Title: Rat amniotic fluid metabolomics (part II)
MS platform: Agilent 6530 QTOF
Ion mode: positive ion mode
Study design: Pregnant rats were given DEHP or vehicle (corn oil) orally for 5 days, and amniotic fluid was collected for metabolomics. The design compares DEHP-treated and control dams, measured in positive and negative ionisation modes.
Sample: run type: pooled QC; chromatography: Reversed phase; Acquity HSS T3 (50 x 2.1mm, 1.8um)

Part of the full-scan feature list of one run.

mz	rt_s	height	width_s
178.123	468	2.0e3	75
263.090	472	2.2e3	4
211.143	473	2.2e3	4
128.106	473	2.0e3	7
393.210	476	6.5e3	4
194.118	477	4.9e3	160
151.036	479	2.3e3	48
116.069	482	2.0e3	67
169.120	483	7.8e3	4
151.037	485	2.0e3	23
211.144	486	6.0e3	5
143.998	488	3.7e3	24
282.012	488	2.0e3	7
275.077	490	2.9e3	6
275.081	490	3.1e3	4
209.125	490	1.9e3	6
253.099	490	1.9e3	5
225.110	492	5.0e3	6
226.107	492	3.2e3	7
142.050	493	3.2e3	9
204.124	493	2.8e3	7
167.105	494	2.3e3	7
144.000	495	3.2e3	5
143.998	497	3.7e3	16
197.112	497	3.3e3	6
97.970	500	2.9e3	126
383.185	501	2.0e3	5
176.071	504	2.3e3	6
115.959	504	2.0e3	182
184.996	505	2.8e3	22
466.219	507	2.8e3	5
434.191	507	2.3e3	6
204.561	509	4.3e3	8
412.210	509	4.1e3	7
558.168	509	2.1e3	8
427.092	509	9.9e3	7
429.090	510	4.0e3	7
409.126	510	2.4e3	5
737.254	510	7.1e3	5
773.232	510	5.6e3	6
347.150	510	4.5e3	5
335.123	510	4.3e3	6
212.586	510	4.2e3	8
237.127	510	3.0e3	6
885.334	511	9.9e3	4
299.165	511	9.1e3	5
731.239	511	7.3e3	7
304.123	511	5.9e3	6
301.144	511	5.8e3	4
741.244	511	5.8e3	5
203.581	511	4.9e3	8
297.149	511	4.9e3	5
904.308	511	4.1e3	5
473.117	511	3.9e3	8
777.242	511	3.9e3	7
385.105	511	3.2e3	5
221.133	511	3.2e3	4
162.054	511	2.8e3	9
723.253	511	2.3e3	4
746.205	511	2.2e3	6
191.571	511	5.3e3	6
473.114	511	4.5e3	6
747.211	511	4.0e3	6
483.122	511	2.8e3	7
447.076	511	2.6e3	8
368.119	511	2.1e3	6
160.571	511	2.0e3	8
467.151	512	3.0e3	8
428.094	512	2.8e3	7
235.084	512	2.4e3	8
169.576	512	4.5e3	8
732.241	512	3.4e3	6
219.102	512	2.3e3	5
205.069	512	1.9e3	7
190.089	513	5.9e3	8
211.096	513	5.2e3	7
214.069	513	3.5e3	9
184.562	513	2.3e3	7
181.085	514	2.2e3	11
148.076	516	4.1e3	5
184.995	516	2.7e3	11
123.004	519	2.4e3	13
211.098	521	1.9e3	3
142.966	523	4.1e3	19
238.107	523	3.5e3	5
151.038	523	2.2e3	6
238.109	523	3.7e3	6
260.090	523	2.7e3	5
138.531	524	2.3e3	5
143.033	524	2.2e3	27
85.043	524	2.9e3	16
437.237	525	6.1e3	4
361.141	527	2.1e3	5
136.042	527	1.9e3	36
170.989	528	2.0e3	20
594.547	529	1.9e3	12
184.993	530	3.1e3	8
594.295	530	2.9e3	13
594.045	531	4.4e3	12
593.794	532	3.1e3	13
